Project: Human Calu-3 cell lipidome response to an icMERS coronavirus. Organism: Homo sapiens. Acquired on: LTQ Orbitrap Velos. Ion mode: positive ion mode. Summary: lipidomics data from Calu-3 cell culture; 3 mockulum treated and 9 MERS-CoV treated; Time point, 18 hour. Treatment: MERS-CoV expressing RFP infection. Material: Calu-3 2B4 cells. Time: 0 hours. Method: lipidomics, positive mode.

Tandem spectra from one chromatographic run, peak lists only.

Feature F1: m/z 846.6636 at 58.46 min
#m/e	int
787.5475	419
309.2769	465
283.2620	718
184.0726	10000

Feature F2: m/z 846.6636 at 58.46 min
#m/e	int
846.6752	5879
788.6246	10000
787.5991	5107
786.5810	999
705.6738	782
661.6541	2927
660.7278	475
309.3442	616
283.2791	576
183.9675	1749

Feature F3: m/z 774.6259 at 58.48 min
#m/e	int
731.6117	10000
651.6629	706
633.6363	1720
414.3405	881
185.0257	929
184.0337	5195

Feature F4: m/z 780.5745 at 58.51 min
#m/e	int
762.6853	3828
761.6860	467
721.6255	1693
639.7931	697
618.7313	991
600.6829	2139
420.3506	472
419.3538	781
418.3797	528
394.3303	5234
393.3445	10000
392.3606	7144
389.3336	2588
388.3577	4294
387.3336	2332

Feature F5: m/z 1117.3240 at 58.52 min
#m/e	int
1101.5083	413
747.6510	10000
746.6110	6167

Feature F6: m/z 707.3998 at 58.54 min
#m/e	int
690.1767	5044
688.4493	463
609.5911	2251
587.5711	1309
566.6045	590
439.2675	1063
351.3448	10000
333.3351	2737
321.9924	3423
183.9756	3369

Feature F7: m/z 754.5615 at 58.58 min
#m/e	int
736.6472	1833
735.6946	449
613.5892	10000
394.3292	2825
393.3487	5405
392.3508	3828
390.2867	860
363.3236	849
362.3102	1490
361.3040	860

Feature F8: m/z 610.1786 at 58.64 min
#m/e	int
415.0356	1118
400.9833	1681
356.0693	558
355.0687	10000
299.0607	1017
285.0089	1650
281.0504	2401
266.9984	1613
239.0944	699
221.0839	3413
149.0445	1256
147.0653	750

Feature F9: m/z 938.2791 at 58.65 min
#m/e	int
568.6000	1348
429.0864	1074
359.0274	2336
355.0684	10000
341.0164	5825
299.0603	1820
285.0085	2620
281.0500	3574
266.9984	2440
237.0783	6860
225.0410	871
223.0621	947
221.0838	968
207.0313	809
149.0444	1405
147.0650	619

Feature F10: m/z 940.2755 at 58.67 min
#m/e	int
360.0265	890
359.0272	2094
357.0660	2729
356.0687	2191
355.0692	4297
343.0154	2791
342.0172	2460
341.0159	4236
324.9880	848
299.0605	3159
287.0064	1000
286.0099	1458
285.0087	4419
283.0458	975
282.0508	1569
281.0500	5146
268.9948	1199
267.9979	1541
266.9975	5034
239.0744	1787
238.0790	2605
237.0781	10000
225.0421	2051
223.0649	1403
221.0833	1003
184.0722	978
149.0447	3259
147.0648	1685

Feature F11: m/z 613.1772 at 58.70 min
#m/e	int
418.0340	1440
417.0331	1008
403.9816	2141
402.9810	1669
401.9827	949
358.0670	9624
357.0666	10000
356.0695	8135
355.0688	4646
301.0580	903
300.0613	890
299.0605	837
288.0061	766
287.0061	1475
286.0090	1288
285.0088	1310
284.0477	1114
283.0473	2069
282.0508	1874
281.0504	1848
268.9952	1514
267.9983	1230
266.9984	1428
223.0802	2190
222.0842	2617
221.0838	3699
149.0444	2202
147.0652	1240

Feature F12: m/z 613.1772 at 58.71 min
#m/e	int
596.2078	408
580.1571	818
373.1243	558
358.0707	6787
357.1196	10000
356.1573	6494
355.1772	4651
283.0676	484
221.0968	495

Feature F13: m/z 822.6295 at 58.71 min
#m/e	int
763.5530	424
681.6450	1917
183.9765	10000

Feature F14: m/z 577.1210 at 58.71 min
#m/e	int
418.9941	1265
415.0349	1846
400.9830	6567
355.0682	4939
344.9750	1421
326.9643	1887
299.0604	2394
285.0085	2339
281.0498	5586
266.9982	2260
264.2672	600
239.0940	2048
225.0419	479
221.0836	10000
207.0313	493
167.0547	461
149.0443	5449
147.0652	3511
95.0852	413

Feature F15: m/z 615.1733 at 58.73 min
#m/e	int
405.9783	5495
404.9788	6240
403.9808	5458
402.9801	3378
360.0638	4225
359.0643	5846
358.0668	9946
357.0668	7278
301.0580	4306
289.0035	3389
288.0063	6836
287.0059	9744
286.0094	5222
285.0092	3393
284.0478	5825
283.0473	8551
282.0505	4535
269.9952	7055
268.9952	10000
267.9989	4383
266.9980	3888
224.0809	4363
223.0801	9616
222.0840	6536
221.0837	7567
151.0411	6044
149.0443	8497
147.0651	4710

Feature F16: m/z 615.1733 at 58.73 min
#m/e	int
615.1763	2810
598.1533	419
582.1414	987
581.1566	578
375.1067	474
374.1079	505
373.1086	478
360.0616	3982
359.0718	8120
358.0806	10000
357.1118	9414
356.1127	3276
355.1494	1459
284.0345	418
283.0397	588
223.0284	442

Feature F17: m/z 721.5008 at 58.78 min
#m/e	int
581.7258	609
580.7232	913
184.9763	1892
184.0068	10000

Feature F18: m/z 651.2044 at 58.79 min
#m/e	int
642.9568	1237
635.1874	755
634.5486	1925
633.6711	10000
632.8168	6448
615.6832	790
607.1363	567
594.0364	710
591.5938	2735
589.7811	522
563.1631	2540
489.1288	3227
449.4764	545
429.1733	664
418.4701	759
415.0009	816
355.1527	913
342.2278	707
341.3319	840
310.2503	870
295.2229	900
281.0640	694
249.0886	605
221.1548	2086
214.9533	997
213.2144	791
189.1356	537
173.1618	641

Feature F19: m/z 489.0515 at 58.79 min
#m/e	int
489.0533	430
418.9934	2214
400.9828	10000
149.0444	1401
147.0651	887

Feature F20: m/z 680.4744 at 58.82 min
#m/e	int
663.5407	10000
662.9357	2031
441.3081	443

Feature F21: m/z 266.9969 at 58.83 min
#m/e	int
266.9981	10000
251.9734	52
250.9664	196
224.9781	225
223.9772	54

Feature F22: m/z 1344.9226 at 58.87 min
#m/e	int
1328.0204	10000
1326.3750	1381
897.1662	1089

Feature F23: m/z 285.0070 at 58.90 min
#m/e	int
285.0085	7031
268.9759	10000
266.9984	6595
151.8547	1693

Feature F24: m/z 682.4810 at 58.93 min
#m/e	int
665.6120	10000
664.6934	3394
653.6668	644
646.7438	433
626.4274	617
622.4331	734
594.9710	2397
584.5143	1082
562.6298	787
506.1581	426
442.3697	682
426.3812	466
311.3212	1422
297.2201	517
155.0272	413

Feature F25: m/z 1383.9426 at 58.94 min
#m/e	int
1368.3645	981
1330.0735	4136
1158.5287	1124
811.9305	6313
810.7484	10000
794.4535	3003
790.6912	5015
788.6365	2490
784.5731	2494
747.6277	7407
605.6985	4900
572.4304	8589

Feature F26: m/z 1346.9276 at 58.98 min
#m/e	int
1311.0618	4860
1306.3218	6369
1294.1608	9222
1201.9559	1875
1113.9210	1840
1112.9830	4900
1047.6680	2453
851.6257	2813
820.7770	4877
810.7593	8908
784.5952	4440
780.9249	4700
762.9003	10000
684.5074	6455
606.6065	5615

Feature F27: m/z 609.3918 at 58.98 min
#m/e	int
553.3332	638
497.2700	862
496.2663	430
415.0346	994
400.9826	982
355.0682	10000
299.0600	701
285.0084	647
281.0497	1738
266.9980	593
239.0937	511
221.0835	2417
149.0443	713
147.0651	412

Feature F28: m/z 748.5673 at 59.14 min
#m/e	int
607.6859	10000
606.7081	1561
605.6783	881
185.0157	930
184.0100	4448

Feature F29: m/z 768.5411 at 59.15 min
#m/e	int
725.5961	10000
709.6276	3379
645.6559	525
627.6624	5659

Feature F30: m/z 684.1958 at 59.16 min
#m/e	int
601.8079	518
595.9370	1261
537.5304	862
489.0546	723
475.0018	4834
442.4331	474
429.0866	1174
418.9951	1097
400.9828	6206
370.3992	719
359.0271	2117
355.0677	4800
349.1176	474
341.0171	4497
299.0611	1238
294.3118	562
285.0090	1118
281.0496	2244
266.9987	1196
266.2834	7651
239.0942	2064
225.0418	1882
221.0838	10000
207.0306	1103
149.0444	4854
147.0651	4224
146.9810	1188

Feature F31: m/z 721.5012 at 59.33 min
#m/e	int
580.5775	1887
184.9500	1711
183.9713	10000

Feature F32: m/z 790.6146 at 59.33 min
#m/e	int
790.6031	1449
184.9709	1953
183.9839	10000

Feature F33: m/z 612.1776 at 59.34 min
#m/e	int
420.9921	504
417.0328	1421
402.9807	2341
401.9836	743
400.9824	793
357.0663	10000
356.0693	4326
355.0684	6963
328.9619	462
301.0576	984
300.0623	473
299.0602	961
287.0057	1395
286.0087	805
285.0085	1947
283.0468	1707
282.0508	1106
281.0499	2585
268.9949	1489
267.9982	935
266.9980	1647
239.0938	826
223.0800	1840
222.0845	1254
221.0835	4231
151.0412	503
149.0443	2079
147.0651	1411

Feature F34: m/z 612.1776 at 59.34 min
#m/e	int
594.9147	654
579.1316	847
373.0723	552
357.0727	10000
356.0881	3621
355.1027	5688
283.0793	420

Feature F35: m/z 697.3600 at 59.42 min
#m/e	int
680.3286	5522
340.0722	2769
323.3604	10000
305.3312	1881

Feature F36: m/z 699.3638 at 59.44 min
#m/e	int
295.3193	784
294.3145	4329
281.3015	1871
280.2987	10000
266.2831	1243
95.0848	410

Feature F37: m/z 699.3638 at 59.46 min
#m/e	int
682.3777	9756
681.5735	5543
680.8367	2787
679.9233	746
601.6793	539
600.6004	744
552.6212	774
341.9824	2505
341.0610	1131
340.0528	2316
325.3737	4688
324.3111	6385
323.2908	10000
307.2929	788
306.3151	910
305.3073	1765
295.3088	555
294.3424	2529
281.2988	825
280.3430	4905
266.3053	613

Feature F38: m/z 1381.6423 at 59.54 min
#m/e	int
1364.3044	592
1354.2629	477
1351.4008	508
1322.2330	578
1320.8712	515
1294.9714	512
1285.0377	1072
1178.1079	791
1172.1222	508
1152.0198	739
1094.5975	570
1092.8757	472
1016.1144	779
924.1429	852
854.9099	796
852.8251	1060
836.7002	709
815.8313	3248
814.7377	10000
769.0045	479
749.8463	647
731.4454	691
624.5731	586
606.8743	491
587.7474	572
419.8586	822
403.3518	415

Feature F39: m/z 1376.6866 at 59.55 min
#m/e	int
1360.2201	2627
1335.1035	4131
1333.9745	1842
1317.4729	2222
1299.1396	1968
1277.3208	2212
1258.2347	2240
1251.0043	3331
1242.8430	2825
1215.8542	2838
1208.1405	2281
1193.9207	3380
1185.9100	1766
1150.7849	2281
1147.9005	2499
1132.4514	2227
1120.0876	2680
1012.8911	7348
969.3156	3890
862.7745	2691
850.9510	3560
838.7097	5476
822.7283	2543
814.9133	1840
810.4139	10000
794.8225	2820
763.8661	2984
637.7148	2211

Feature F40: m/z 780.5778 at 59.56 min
#m/e	int
762.6672	4373
761.6985	1371
736.6287	580
721.5804	2991
639.6532	9966
497.3580	506
422.3620	978
421.3710	2034
420.3686	1460
418.3623	8145
417.4214	1075
394.3246	3960
393.3305	10000
392.3740	8140
391.4299	1069
390.3178	2764
389.3475	2025
388.3418	3523
387.3264	2126
364.3058	1842
363.3358	2007
360.3700	463

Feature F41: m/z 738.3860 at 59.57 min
#m/e	int
720.7053	420
695.6022	10000
400.2823	640
378.3281	695
295.3597	1118
294.3365	980

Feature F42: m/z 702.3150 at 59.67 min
#m/e	int
702.3177	4141
364.2599	1421
339.2880	10000
313.2727	549
311.2561	412
266.2831	846

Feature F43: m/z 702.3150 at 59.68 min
#m/e	int
684.7548	1237
392.4120	543
390.3533	444
364.3252	10000
339.3958	2407

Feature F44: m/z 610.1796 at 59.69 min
#m/e	int
416.0361	1224
415.0351	723
401.9833	1718
400.9830	1111
356.0692	10000
355.0685	8184
300.0611	734
299.0603	995
286.0088	1084
285.0085	1719
282.0507	1641
281.0500	2264
267.9983	1023
266.9982	1576
239.0941	765
222.0844	1576
221.0837	3743
149.0444	1718
147.0651	926

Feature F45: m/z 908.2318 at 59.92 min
#m/e	int
429.0872	1186
371.0998	517
359.0270	1871
355.0685	10000
341.0166	4058
299.0604	1749
285.0086	2041
281.0501	3831
266.9982	2019
225.0422	781
223.0630	1875
207.0316	594
149.0444	664

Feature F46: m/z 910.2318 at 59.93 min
#m/e	int
361.0249	1399
360.0283	1226
359.0267	2732
357.0665	4612
356.0694	3787
355.0685	8579
343.0145	3462
342.0171	2839
341.0161	6265
301.0583	1555
300.0614	1578
299.0603	4583
287.0060	2235
286.0089	1936
285.0086	6841
283.0471	3069
282.0503	3137
281.0500	10000
268.9949	2122
267.9982	2086
266.9981	7007
227.0384	808
225.0424	3999
224.0630	721
223.0629	3596
207.0314	2546
149.0442	2939
147.0651	1544

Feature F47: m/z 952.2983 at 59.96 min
#m/e	int
860.1542	464
830.0444	484
767.7688	433
727.6073	475
659.7510	622
656.4910	511
564.4260	575
429.0869	1465
400.9886	545
363.1424	524
359.0275	2776
355.0677	10000
341.0163	6831
310.1935	489
309.0505	432
299.0618	1422
285.0076	2147
281.0502	3586
266.9984	2285
251.0922	665
225.0420	1394
223.0625	1186
221.0833	1127
207.0317	750
149.0445	1439
137.0647	486

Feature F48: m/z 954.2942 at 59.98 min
#m/e	int
630.6156	520
614.6258	657
359.0276	749
357.0652	1377
356.0676	1232
355.0680	2769
343.0126	637
342.0180	710
341.0166	1614
285.0076	869
282.2780	1183
282.0493	507
281.0489	1164
266.9987	847
264.2675	10000
252.2676	1227
225.0427	416
223.0614	429
221.0846	601
149.0449	475

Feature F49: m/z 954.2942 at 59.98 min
#m/e	int
919.2192	744
891.2297	10000
890.5724	2776
889.7169	867
875.0402	466
653.0790	701
630.6641	2610
612.6545	2251
579.1256	436
521.1500	515
505.1069	856
504.1359	418
503.1847	697
447.1056	934
446.1622	616
445.0867	996
431.0870	6045
430.1113	4304
429.1003	6694
373.0991	555
371.0585	828
357.0689	2200
356.0670	2159
355.0605	3911
343.0849	663
340.9546	947
281.0632	812
264.2194	1267

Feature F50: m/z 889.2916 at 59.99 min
#m/e	int
816.8240	412
804.9273	463
802.5404	2324
801.5332	2546
705.5642	1575
676.7217	502
676.4959	536
605.8249	443
495.9896	453
394.3333	451
311.2920	465
285.0686	440
284.2469	429
283.0164	1500
207.9997	600
187.1086	411
184.0726	10000
146.9813	978
135.1706	518

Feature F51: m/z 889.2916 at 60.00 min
#m/e	int
872.5983	695
871.7774	3047
870.9171	2137
845.9011	414
830.6854	2993
829.6884	10000
828.7496	2114
828.0685	796
807.6713	518
804.7153	418
802.6855	4731
801.6169	7539
705.6509	1091
704.8345	597
703.8912	852
689.8546	533
606.6030	817
605.4326	1013
604.4147	1208
531.5342	412
506.5154	1436
504.4878	617
478.5028	583
283.1452	1637
183.9902	540
